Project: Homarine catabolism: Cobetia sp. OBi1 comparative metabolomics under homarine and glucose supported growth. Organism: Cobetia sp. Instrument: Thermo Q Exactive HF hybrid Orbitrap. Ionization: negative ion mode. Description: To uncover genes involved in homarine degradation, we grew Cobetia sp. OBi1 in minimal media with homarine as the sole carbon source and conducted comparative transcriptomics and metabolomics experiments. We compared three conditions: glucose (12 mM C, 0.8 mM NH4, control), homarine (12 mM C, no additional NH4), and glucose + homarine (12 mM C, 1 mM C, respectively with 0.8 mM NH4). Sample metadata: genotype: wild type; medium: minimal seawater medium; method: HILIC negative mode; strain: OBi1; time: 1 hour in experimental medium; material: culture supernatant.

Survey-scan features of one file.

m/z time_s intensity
273.077 272 5.4e5
62.013 273 4.2e5
297.153 273 2.8e5
124.010 274 1.8e5
61.862 275 4.3e5
122.024 276 4.3e5
228.034 276 2.2e5
123.988 276 1.4e5
61.001 277 2.8e5
62.023 277 2.3e5
123.942 277 2.0e5
115.920 278 1.9e5
117.055 280 2.0e5
98.024 280 1.8e5
88.003 280 1.7e5
183.004 281 1.4e5
326.188 283 1.4e5
336.328 284 3.5e5
101.023 284 1.3e5
191.511 285 2.4e5
110.035 285 1.4e5
95.024 285 1.3e5
65.013 286 3.7e5
97.999 286 1.7e5
475.191 286 1.4e5
112.039 286 9.7e4
116.934 286 8.0e4
94.029 287 5.4e5
82.040 287 4.9e5
284.268 287 4.6e5
182.993 287 3.5e5
68.013 287 1.9e5
111.055 287 1.6e5
254.013 288 3.7e5
133.051 288 2.5e5
171.067 288 2.3e5
150.067 288 1.6e5
124.051 288 1.3e5
122.035 288 1.3e5
96.056 288 1.0e5
172.062 288 9.2e4
132.056 289 4.4e5
91.029 289 4.2e5
120.056 289 3.2e5
105.045 289 2.6e5
130.040 289 2.5e5
219.008 289 1.8e5
148.051 289 1.6e5
131.035 289 1.6e5
173.083 289 1.1e5
211.280 289 1.1e5
79.956 289 9.0e4
177.078 289 8.9e4
184.002 289 7.4e4
137.035 289 6.5e4
87.008 290 1.2e5
176.986 290 9.4e4
171.139 291 2.8e5
111.936 291 2.0e5
172.121 291 1.7e5
72.008 291 1.0e5
239.096 291 7.4e4
248.582 291 6.4e4
313.932 292 1.9e5
238.089 292 9.6e4
299.092 292 7.6e4
474.286 292 7.3e4
116.034 292 7.0e4
200.997 292 6.8e4
115.003 293 8.0e4
297.153 294 2.8e5
164.035 294 1.5e5
411.057 294 1.5e5
173.002 294 1.0e5
61.027 294 8.0e4
312.173 295 1.4e5
197.999 296 4.1e5
272.884 296 8.1e4
129.055 296 7.2e4
149.060 296 6.1e4
175.062 297 1.1e5
159.067 297 1.1e5
219.992 297 9.6e4
108.019 297 8.9e4
265.158 297 7.4e4
223.018 297 3.8e5
154.947 297 1.7e5
157.051 297 1.2e5
138.937 297 6.1e4
215.002 298 1.6e5
337.331 298 1.1e5
259.074 299 2.5e5
203.997 299 1.9e5
227.187 299 8.1e4
448.180 299 7.5e4
253.087 299 7.1e4
65.013 300 4.6e5
92.024 300 4.0e5
110.035 300 2.0e5
148.051 300 1.8e5
122.035 300 1.6e5
97.040 300 1.2e5
147.067 300 9.2e4
198.501 300 8.4e4
108.056 300 8.3e4
146.072 300 7.5e4
214.080 301 5.0e5
239.095 301 9.1e4
140.985 302 1.4e5
281.249 302 8.0e4
61.001 304 2.7e5
161.045 304 1.1e5
339.200 305 3.1e5
133.051 306 2.1e5
239.140 306 1.2e5
85.028 307 2.9e5
168.050 307 9.9e4
190.002 307 8.2e4
239.096 308 7.4e4
165.019 308 6.9e4
151.039 308 6.5e4
199.170 308 2.5e5
61.017 308 1.1e5
112.039 308 9.9e4
238.089 308 7.8e4
283.630 309 8.0e4
119.034 309 7.9e4
460.084 309 7.6e4
143.107 310 2.2e5
411.091 310 1.1e5
87.019 310 7.6e4
139.998 311 9.0e4
61.115 312 1.6e5
136.941 312 1.5e5
145.051 313 5.2e5
105.045 313 4.0e5
121.051 313 3.5e5
92.024 313 2.8e5
438.102 313 2.5e5
422.995 313 2.0e5
61.998 314 1.9e5
107.060 315 9.4e4
401.013 317 5.2e5
373.968 317 4.6e5
249.970 317 1.1e5
114.935 317 9.3e4
125.928 317 8.1e4
122.975 318 1.8e5
299.928 318 1.2e5
157.011 318 1.1e5
155.988 318 8.8e4
123.923 318 6.7e4
79.956 319 1.4e5
326.188 319 1.3e5
201.001 319 2.8e5
156.996 319 7.8e4
115.026 319 6.7e4
459.066 320 2.8e5
221.984 320 2.4e5
136.040 320 1.7e5
227.184 320 1.3e5
211.280 320 1.1e5
374.968 320 7.8e4
142.050 321 1.4e5
74.023 321 7.7e4
248.080 322 2.7e5
113.035 322 2.4e5
258.044 323 3.1e5
129.091 324 1.6e5
71.013 324 9.3e4
283.630 325 8.3e4
149.060 325 8.3e4
145.051 326 4.8e5
136.051 326 3.5e5
111.055 326 3.3e5
67.029 326 1.2e5
129.055 327 6.3e4
292.192 328 8.3e4
134.894 328 5.8e4
117.091 329 6.0e4
68.013 330 5.5e5
81.045 330 5.4e5
150.067 330 5.2e5
118.040 330 5.1e5
148.051 330 4.9e5
82.029 330 4.7e5
186.078 330 4.6e5
131.035 330 4.4e5
123.055 330 4.4e5
124.051 330 4.4e5
159.067 330 4.0e5
157.051 330 4.0e5
171.067 330 3.9e5
111.055 330 3.8e5
134.035 330 3.7e5
122.035 330 3.4e5
95.024 330 3.3e5
138.066 330 3.0e5
162.067 330 3.0e5
107.024 330 2.7e5
175.062 330 2.5e5
108.056 330 2.3e5
144.056 330 2.0e5
93.008 330 2.0e5
97.040 330 1.9e5
74.024 330 1.3e5
161.045 330 1.2e5
65.997 331 2.1e5
96.056 331 1.7e5
114.019 331 1.3e5
125.035 331 1.1e5
111.019 331 9.3e4
119.034 334 1.3e5
265.158 334 6.4e4
123.970 335 2.7e5
241.073 335 7.1e4
95.068 335 6.8e4
136.948 336 3.9e5
184.002 336 1.1e5
281.249 336 1.0e5
93.017 336 6.3e4
141.937 337 1.6e5
166.050 337 7.5e4
184.937 337 6.4e4
145.051 337 2.5e5
148.051 337 1.9e5
147.067 337 1.6e5
193.050 337 1.5e5
138.943 337 1.5e5
173.083 337 1.1e5
242.013 337 1.0e5
189.078 337 8.5e4
322.070 337 8.0e4
115.003 337 6.1e4
82.029 338 2.1e5
225.089 338 6.0e4
109.941 339 4.9e5
61.001 339 2.7e5
135.035 339 9.6e4
340.204 339 8.7e4
215.082 339 7.6e4
108.056 339 6.7e4
203.489 340 2.8e5
206.163 340 1.5e5
94.029 340 8.2e4
171.947 341 1.5e5
146.965 342 1.7e5
190.991 342 9.3e4
235.122 343 2.5e5
258.922 343 7.5e4
173.944 343 7.3e4
185.154 343 6.5e4
156.996 343 5.9e4
138.940 344 1.9e5
92.024 346 4.1e5
145.051 346 3.6e5
65.997 346 2.4e5
95.024 346 1.7e5
138.066 346 1.6e5
114.935 346 1.1e5
96.008 346 8.2e4
269.249 346 6.3e4
296.901 347 1.1e5
115.003 347 6.4e4
132.056 348 4.4e5
82.029 348 2.9e5
121.040 348 1.3e5
162.067 348 1.0e5
63.961 348 8.8e4
177.078 348 7.3e4
221.154 348 1.1e5
194.939 348 8.6e4
117.091 349 7.9e4
117.018 350 9.3e4
294.903 350 8.5e4
216.014 351 8.1e4
173.957 351 6.8e4
292.192 352 9.1e4
215.083 352 6.1e4
293.177 353 1.9e5
215.021 353 1.3e5
265.158 355 9.1e4
283.630 355 8.4e4
137.035 355 7.5e4
124.019 355 6.2e4
150.066 356 1.8e5
238.128 356 6.0e4
129.060 357 8.4e4
115.039 358 1.0e5
272.884 358 8.0e4
135.035 358 7.2e4
139.965 360 2.0e5
145.051 360 4.5e5
81.045 360 4.4e5
136.051 360 4.2e5
68.013 360 4.2e5
130.040 360 4.1e5
121.051 360 3.9e5
105.045 360 3.9e5
163.062 360 3.8e5
150.067 360 3.7e5
133.051 360 3.4e5
123.055 360 3.4e5
82.029 360 3.3e5
118.040 360 3.2e5
134.035 360 3.2e5
111.055 360 3.2e5
110.035 360 2.9e5
186.078 360 2.8e5
159.067 360 2.8e5
95.024 360 2.5e5
138.066 360 2.1e5
144.056 360 2.1e5
114.019 360 2.0e5
61.115 360 1.9e5
175.062 360 1.8e5
173.083 360 1.8e5
96.056 360 1.8e5
134.072 360 1.4e5
146.072 360 1.3e5
94.029 360 8.7e4
175.990 362 1.2e5
115.075 363 2.5e5
368.973 363 1.2e5
433.072 364 7.6e4
79.956 365 1.4e5
186.971 365 9.7e4
384.080 365 7.5e4
138.937 365 7.0e4
93.017 366 9.7e4
174.995 367 2.1e5
227.182 367 1.3e5
171.983 368 1.3e5
119.061 368 7.9e4
152.986 369 3.6e5
346.957 369 2.7e5
194.973 369 2.0e5
248.582 369 9.4e4
164.035 369 6.9e4
173.990 370 1.9e5
253.087 370 1.1e5
61.017 370 1.1e5
292.192 370 7.7e4
103.039 371 1.8e5
117.018 371 1.0e5
80.011 371 8.3e4
411.091 372 1.8e5
424.935 372 1.4e5
62.984 372 9.1e4
128.034 373 4.1e5
141.000 373 3.1e5
87.044 374 3.0e5
137.986 375 4.4e5
146.024 375 9.1e4
272.884 375 8.1e4
139.937 376 4.3e5
163.062 377 3.3e5
121.051 377 3.3e5
133.051 377 2.9e5
118.040 377 2.7e5
186.078 377 2.7e5
147.067 377 2.6e5
150.067 377 2.4e5
172.062 377 1.3e5
67.029 377 1.1e5
108.019 377 8.8e4
227.057 377 7.0e4
145.051 378 3.9e5
92.024 378 3.7e5
130.040 378 3.4e5
131.035 378 3.1e5
171.067 378 2.8e5
159.067 378 2.3e5
148.051 378 2.2e5
110.035 378 1.8e5
124.051 378 1.7e5
177.078 378 1.5e5
189.078 378 1.4e5
66.009 378 1.2e5
135.035 378 7.8e4
200.997 378 7.1e4
281.249 378 6.4e4
137.024 380 1.9e5
115.003 380 8.2e4
94.029 381 9.9e4
61.998 382 1.9e5
197.999 382 1.4e5
212.132 382 1.0e5
96.008 382 6.9e4
61.001 383 3.1e5
313.932 383 1.8e5
299.092 384 9.4e4
72.008 384 8.7e4
144.066 385 1.2e5
120.056 386 4.3e5
121.051 386 2.7e5
133.051 386 2.5e5
215.082 386 6.9e4
237.124 387 4.1e5
107.043 387 2.8e5
